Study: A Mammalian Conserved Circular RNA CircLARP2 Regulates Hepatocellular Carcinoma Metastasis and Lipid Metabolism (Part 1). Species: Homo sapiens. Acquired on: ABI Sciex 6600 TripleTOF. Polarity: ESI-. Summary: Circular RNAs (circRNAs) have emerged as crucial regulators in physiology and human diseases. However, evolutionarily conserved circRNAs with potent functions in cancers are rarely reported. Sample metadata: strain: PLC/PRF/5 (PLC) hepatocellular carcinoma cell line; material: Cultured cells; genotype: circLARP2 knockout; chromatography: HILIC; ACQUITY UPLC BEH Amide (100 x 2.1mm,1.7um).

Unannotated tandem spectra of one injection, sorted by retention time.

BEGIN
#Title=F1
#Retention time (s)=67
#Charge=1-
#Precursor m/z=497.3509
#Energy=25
m/z (Th)|Abund
361.1665|999
236.1082|968
170.1012|919
103.9994|725
END

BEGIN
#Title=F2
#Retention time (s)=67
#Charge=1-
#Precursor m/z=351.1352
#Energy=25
m/z (Th)|Abund
351.1335|999
236.1066|817
333.0024|790
307.0247|772
221.1542|447
293.1767|369
112.9850|346
146.9825|339
214.9333|251
278.1064|243
195.1391|192
220.1211|169
333.1255|159
146.9612|154
263.0318|151
220.1461|143
END

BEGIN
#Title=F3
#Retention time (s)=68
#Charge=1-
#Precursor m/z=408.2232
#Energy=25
m/z (Th)|Abund
408.2235|999
203.9831|156
215.2708|137
398.3513|91
164.0698|87
105.8613|84
END

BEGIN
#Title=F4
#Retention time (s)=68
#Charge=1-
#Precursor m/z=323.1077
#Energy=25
m/z (Th)|Abund
102.9561|999
265.1492|595
112.9851|174
174.9561|153
277.0078|102
254.9222|96
323.1059|90
186.9290|85
277.1547|63
186.9396|47
310.0960|46
END

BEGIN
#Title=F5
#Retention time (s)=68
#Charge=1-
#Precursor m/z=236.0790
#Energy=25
m/z (Th)|Abund
236.0788|999
79.9387|370
132.0484|322
103.9195|155
192.1159|139
188.1113|136
168.0278|111
146.9380|67
218.0947|50
87.9244|49
190.9279|41
123.9462|32
176.0431|20
126.9045|18
104.9274|16
106.9427|16
76.9072|15
END

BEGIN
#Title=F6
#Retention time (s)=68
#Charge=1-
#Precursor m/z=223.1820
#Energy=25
m/z (Th)|Abund
223.1822|999
154.8981|229
155.0648|120
166.1600|71
215.8423|65
126.9031|62
111.0560|54
194.9047|48
164.9254|43
145.9065|34
END

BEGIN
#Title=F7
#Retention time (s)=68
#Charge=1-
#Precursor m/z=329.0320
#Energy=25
m/z (Th)|Abund
197.0613|999
241.0509|960
285.0430|636
174.9568|612
146.9230|432
192.9296|326
90.9329|299
329.0300|299
215.8875|182
92.9270|139
261.0448|134
171.8446|128
END

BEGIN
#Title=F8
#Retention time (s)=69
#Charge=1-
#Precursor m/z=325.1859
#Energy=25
m/z (Th)|Abund
325.1846|999
104.9533|380
265.1493|234
215.2156|133
102.9559|92
174.9566|82
189.0072|76
112.9846|70
127.0466|63
297.8357|60
179.8839|55
118.0740|53
END

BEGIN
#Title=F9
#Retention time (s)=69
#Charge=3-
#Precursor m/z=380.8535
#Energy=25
m/z (Th)|Abund
215.2361|999
92.9272|806
512.3143|617
507.2513|583
85.3140|576
END

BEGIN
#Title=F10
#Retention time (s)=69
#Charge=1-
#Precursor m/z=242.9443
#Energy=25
m/z (Th)|Abund
174.9559|999
146.9608|250
END

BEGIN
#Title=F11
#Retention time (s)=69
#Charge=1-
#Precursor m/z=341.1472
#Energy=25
m/z (Th)|Abund
281.0892|999
239.0418|967
341.1471|560
299.0997|242
196.9948|167
257.0527|108
END

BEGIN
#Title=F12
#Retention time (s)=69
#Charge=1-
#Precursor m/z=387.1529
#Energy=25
m/z (Th)|Abund
341.1473|999
281.0887|669
239.0422|329
166.9241|233
174.9563|187
215.1173|176
182.8981|158
299.1003|128
136.8944|105
106.1248|92
374.3352|92
320.6810|85
END

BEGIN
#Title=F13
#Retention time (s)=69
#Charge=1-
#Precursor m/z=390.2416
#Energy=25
m/z (Th)|Abund
390.2412|999
186.0385|151
102.9562|103
260.0466|103
174.9568|80
112.9852|67
118.0505|64
303.9508|43
END

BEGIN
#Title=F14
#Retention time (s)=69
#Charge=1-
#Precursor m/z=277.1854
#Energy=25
m/z (Th)|Abund
277.1848|999
208.9536|109
174.9555|72
216.0767|70
270.7188|33
END

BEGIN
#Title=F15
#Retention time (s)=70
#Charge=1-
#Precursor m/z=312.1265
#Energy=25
m/z (Th)|Abund
244.1387|999
175.9592|627
312.1287|460
100.9670|451
176.0433|387
174.9556|377
176.0095|371
102.9561|252
181.9171|247
244.0342|227
92.9273|224
118.0502|206
112.9850|180
217.0878|179
END

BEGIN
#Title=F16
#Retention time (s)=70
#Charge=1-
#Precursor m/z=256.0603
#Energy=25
m/z (Th)|Abund
219.8456|999
215.9127|401
256.0609|340
103.8707|213
END

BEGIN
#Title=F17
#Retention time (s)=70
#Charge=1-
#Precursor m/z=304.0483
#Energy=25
m/z (Th)|Abund
108.9415|999
268.0273|615
304.0464|531
79.9383|223
207.9157|206
216.0873|200
221.9391|174
END

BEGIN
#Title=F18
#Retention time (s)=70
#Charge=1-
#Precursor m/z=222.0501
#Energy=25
m/z (Th)|Abund
154.0618|999
154.8980|57
164.0717|47
215.0029|47
194.0426|43
END

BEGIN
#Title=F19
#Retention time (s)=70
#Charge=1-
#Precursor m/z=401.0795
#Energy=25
m/z (Th)|Abund
112.9851|999
331.1095|465
357.0916|389
313.0994|239
180.9720|162
301.9509|139
164.9270|95
287.0347|87
344.6578|82
248.9062|75
328.0805|70
214.8726|67
END

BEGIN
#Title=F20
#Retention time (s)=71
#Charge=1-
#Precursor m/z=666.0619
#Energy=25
m/z (Th)|Abund
666.0628|999
213.6994|113
422.3349|45
115.8105|43
167.3053|40
112.9855|39
122.5674|36
121.2996|35
103.5852|35
111.6109|34
75.6153|32
END

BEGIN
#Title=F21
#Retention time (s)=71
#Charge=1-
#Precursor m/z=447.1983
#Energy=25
m/z (Th)|Abund
174.9559|999
447.1986|429
242.9444|325
164.9267|77
311.1718|73
310.8687|61
90.9911|46
END

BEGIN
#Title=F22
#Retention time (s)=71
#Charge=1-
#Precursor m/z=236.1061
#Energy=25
m/z (Th)|Abund
236.1062|999
103.9195|456
168.0273|305
79.9388|250
132.0483|194
146.9385|148
188.1116|108
123.9464|104
87.9245|87
176.0437|75
190.9287|55
192.1169|50
94.9244|41
82.0718|33
82.9790|33
92.9585|32
END

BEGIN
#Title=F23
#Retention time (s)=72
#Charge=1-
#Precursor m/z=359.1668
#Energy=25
m/z (Th)|Abund
359.1652|999
267.1731|383
154.8984|331
164.9274|322
213.8954|278
222.8865|165
301.9058|152
223.1831|143
301.1619|128
294.0895|93
347.8845|91
END

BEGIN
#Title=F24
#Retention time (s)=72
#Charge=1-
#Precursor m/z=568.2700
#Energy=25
m/z (Th)|Abund
152.9957|999
214.0364|369
481.2388|307
296.8895|125
112.9852|123
321.9866|120
101.9490|106
96.1174|100
END

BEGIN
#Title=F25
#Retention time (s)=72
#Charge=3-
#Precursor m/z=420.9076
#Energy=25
m/z (Th)|Abund
216.9436|999
215.7132|779
284.9320|667
80.9643|523
400.7681|370
291.3552|366
105.0300|358
146.6739|351
126.7224|333
80.5199|326
357.2061|320
224.8683|299
123.1411|298
114.4731|296
131.8795|280
END

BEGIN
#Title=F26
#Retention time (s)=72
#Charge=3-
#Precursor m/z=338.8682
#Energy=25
m/z (Th)|Abund
213.6333|999
102.9561|537
112.9848|520
186.9293|484
323.0143|366
302.0728|345
855.7674|345
148.2018|324
112.8450|318
222.8518|306
158.8023|304
176.5284|302
75.7687|292
END

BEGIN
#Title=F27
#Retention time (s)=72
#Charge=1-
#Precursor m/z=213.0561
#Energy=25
m/z (Th)|Abund
213.0562|999
145.0978|145
155.0647|60
92.9266|54
178.9632|52
END

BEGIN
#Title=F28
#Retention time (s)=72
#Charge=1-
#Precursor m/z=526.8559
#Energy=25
m/z (Th)|Abund
102.9556|999
216.1843|612
112.9852|536
495.1805|523
174.9562|436
312.1628|414
END

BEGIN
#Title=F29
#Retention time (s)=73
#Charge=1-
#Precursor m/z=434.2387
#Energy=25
m/z (Th)|Abund
434.2386|999
174.9558|110
215.1696|60
112.1498|34
170.1083|34
311.0836|33
79.9566|31
END

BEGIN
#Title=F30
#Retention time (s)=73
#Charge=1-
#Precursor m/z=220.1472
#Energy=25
m/z (Th)|Abund
220.1478|999
129.8668|295
173.9809|214
129.9595|196
202.8866|194
75.0692|189
87.9433|152
END

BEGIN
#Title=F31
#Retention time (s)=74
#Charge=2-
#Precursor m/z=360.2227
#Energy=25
m/z (Th)|Abund
360.2225|999
214.5054|65
157.0113|46
132.1644|40
301.9098|38
338.1945|38
129.7582|37
92.9272|36
454.4483|35
472.7016|35
81.9957|34
345.2391|33
END

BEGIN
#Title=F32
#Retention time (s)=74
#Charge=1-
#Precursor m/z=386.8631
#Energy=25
m/z (Th)|Abund
182.8982|999
341.1480|712
216.1212|635
166.9232|634
174.9569|619
281.0878|582
290.8262|460
280.1290|447
127.8252|430
256.9562|424
335.9358|417
239.0419|415
241.3022|413
214.9984|408
END

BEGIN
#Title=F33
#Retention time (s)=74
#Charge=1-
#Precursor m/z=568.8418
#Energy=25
m/z (Th)|Abund
152.9957|999
364.2784|342
253.2190|298
114.9004|246
END

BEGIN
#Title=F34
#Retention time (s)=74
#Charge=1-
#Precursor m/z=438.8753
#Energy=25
m/z (Th)|Abund
174.9564|999
166.9238|786
234.9112|660
217.9295|623
357.9589|471
114.0443|435
165.0274|417
END

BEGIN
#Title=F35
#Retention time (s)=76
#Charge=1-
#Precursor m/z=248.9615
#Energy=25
m/z (Th)|Abund
112.9849|999
180.9090|104
180.9235|47
END

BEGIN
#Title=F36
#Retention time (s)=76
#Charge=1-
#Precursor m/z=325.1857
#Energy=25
m/z (Th)|Abund
325.1852|999
104.9530|45
189.0081|33
174.9558|30
144.9422|17
188.9497|16
104.0140|14
144.9035|14
203.9679|14
END

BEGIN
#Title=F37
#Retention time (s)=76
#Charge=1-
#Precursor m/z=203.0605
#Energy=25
m/z (Th)|Abund
161.0130|999
203.0601|264
118.9659|89
114.9379|84
156.9990|77
116.0499|69
158.9974|55
END

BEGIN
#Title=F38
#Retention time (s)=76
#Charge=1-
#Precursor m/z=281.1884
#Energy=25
m/z (Th)|Abund
237.1970|999
234.9332|505
112.9849|392
166.9240|386
281.1883|315
212.9328|226
216.9237|152
154.8976|140
END

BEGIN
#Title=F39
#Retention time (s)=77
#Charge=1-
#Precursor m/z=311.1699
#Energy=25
m/z (Th)|Abund
174.9559|999
311.1696|474
146.9607|97
END

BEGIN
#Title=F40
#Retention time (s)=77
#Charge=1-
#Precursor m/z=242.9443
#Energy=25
m/z (Th)|Abund
174.9560|999
146.9608|278
END
